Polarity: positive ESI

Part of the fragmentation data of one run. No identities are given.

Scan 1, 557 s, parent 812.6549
197.081 100
198.083 16
226.951 85
237.112 42
263.118 33
288.915 13
331.187 16
362.928 24
795.616 20
812.659 28

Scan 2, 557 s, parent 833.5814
200.954 8
226.952 85
226.983 8
242.931 10
246.946 11
294.941 11
362.927 19
378.898 11
430.909 11
833.580 100

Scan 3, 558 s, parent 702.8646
225.053 14
226.951 100
227.959 7
270.974 6
288.924 9
362.926 31
430.912 38
498.898 12
564.948 7
566.887 13

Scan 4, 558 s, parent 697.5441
226.947 92
242.925 19
252.184 27
288.918 26
309.267 17
362.920 22
377.319 42
390.971 17
424.890 21
697.552 100

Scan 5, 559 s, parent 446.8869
226.950 100
226.964 25
241.020 29
242.924 85
250.897 23
267.232 24
288.919 25
331.924 22
340.960 29
378.904 26

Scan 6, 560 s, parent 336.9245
225.052 100
236.870 31
239.895 33
245.121 55
245.135 28
258.933 28
267.094 49
282.289 30
283.228 32
292.966 31

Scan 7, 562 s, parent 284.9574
199.114 72
206.928 67
218.968 67
219.004 84
224.147 74
224.204 65
227.965 67
231.184 67
240.156 67
283.209 100

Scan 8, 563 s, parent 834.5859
198.961 12
225.055 10
226.951 100
242.923 29
253.944 11
288.916 16
362.929 28
430.913 13
498.899 9
834.588 41

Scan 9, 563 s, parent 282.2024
201.048 36
203.056 33
203.066 37
243.162 35
250.185 39
251.178 52
279.101 29
280.091 46
280.107 100
282.200 33

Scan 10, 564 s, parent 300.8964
199.180 25
204.923 20
225.214 24
226.124 24
235.177 37
235.900 23
245.117 100
245.133 29
260.880 24
283.173 28

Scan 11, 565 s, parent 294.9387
215.046 11
217.161 10
219.011 10
225.051 38
225.073 15
225.119 13
226.955 100
226.966 31
226.984 11
259.170 11

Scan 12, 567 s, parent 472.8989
200.936 16
200.953 100
200.966 25
226.952 48
268.961 34
270.974 21
288.925 21
336.923 23
337.891 18
379.027 16

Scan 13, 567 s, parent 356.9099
197.964 15
220.935 100
224.115 14
241.009 15
256.100 13
288.922 56
296.934 14
321.319 14
335.314 16
338.342 30

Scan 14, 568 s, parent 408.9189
195.123 100
196.122 11
196.133 13
211.957 11
226.951 51
228.959 17
272.945 28
342.217 15
366.087 12
379.018 20

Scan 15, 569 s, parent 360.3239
197.136 17
225.047 75
225.057 85
226.055 15
226.949 100
232.123 21
233.094 16
301.207 39
322.709 20
358.120 22

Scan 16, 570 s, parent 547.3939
211.027 13
226.954 35
288.924 11
305.139 100
305.176 11
306.132 19
306.137 24
323.143 8
362.928 8
435.048 7

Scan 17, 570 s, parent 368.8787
232.908 100
243.948 23
244.999 22
245.116 48
247.117 55
254.901 60
270.874 22
290.918 34
306.857 22
321.972 21

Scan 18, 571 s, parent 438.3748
195.118 16
218.922 10
232.898 11
232.909 48
239.150 100
245.111 9
254.900 19
300.889 19
304.900 10
305.968 11

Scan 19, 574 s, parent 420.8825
216.913 29
216.925 50
226.954 100
254.971 33
280.891 19
322.959 23
322.972 31
322.985 23
355.009 23
390.282 22

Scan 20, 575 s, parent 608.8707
198.956 15
200.950 17
200.955 15
226.952 100
242.935 11
336.924 58
362.927 14
404.910 41
404.944 12
430.904 11

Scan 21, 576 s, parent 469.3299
200.952 17
226.957 36
229.224 14
232.904 16
245.119 37
272.906 16
283.172 100
413.263 23
413.311 17
469.334 55

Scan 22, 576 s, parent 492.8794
198.951 10
225.056 12
226.954 34
226.972 16
288.922 100
288.985 13
326.231 11
331.925 13
356.912 12
432.831 10

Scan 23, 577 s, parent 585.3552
198.955 16
200.949 15
225.053 29
226.950 100
246.952 12
312.882 12
362.926 21
368.876 12
371.223 13
378.912 12

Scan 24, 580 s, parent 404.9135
195.117 48
200.952 100
266.948 14
267.957 15
268.157 16
270.904 14
281.908 26
302.933 14
311.029 21
348.003 17

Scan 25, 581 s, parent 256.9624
197.131 79
200.076 69
209.076 64
213.983 90
220.065 67
224.204 100
228.960 67
233.920 85
238.099 69
240.149 85

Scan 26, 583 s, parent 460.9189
198.956 100
200.953 14
212.972 10
225.054 10
226.952 58
254.906 10
279.242 10
304.969 10
335.096 10
363.304 23

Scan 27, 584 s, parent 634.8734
198.957 9
200.954 7
225.052 8
226.953 100
227.956 7
362.925 42
363.920 8
366.999 8
430.919 18
444.895 9

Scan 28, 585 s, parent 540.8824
200.950 62
216.923 11
226.951 100
247.033 12
268.932 23
272.939 15
327.200 27
335.026 12
336.927 59
404.906 15

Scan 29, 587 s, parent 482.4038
200.950 10
226.952 33
226.964 11
227.952 9
283.175 100
288.920 20
294.935 13
296.898 11
384.929 10
426.876 11

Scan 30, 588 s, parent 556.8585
200.953 31
216.921 33
225.053 46
226.952 100
288.924 27
352.895 26
362.933 17
371.225 24
414.944 14
443.948 14
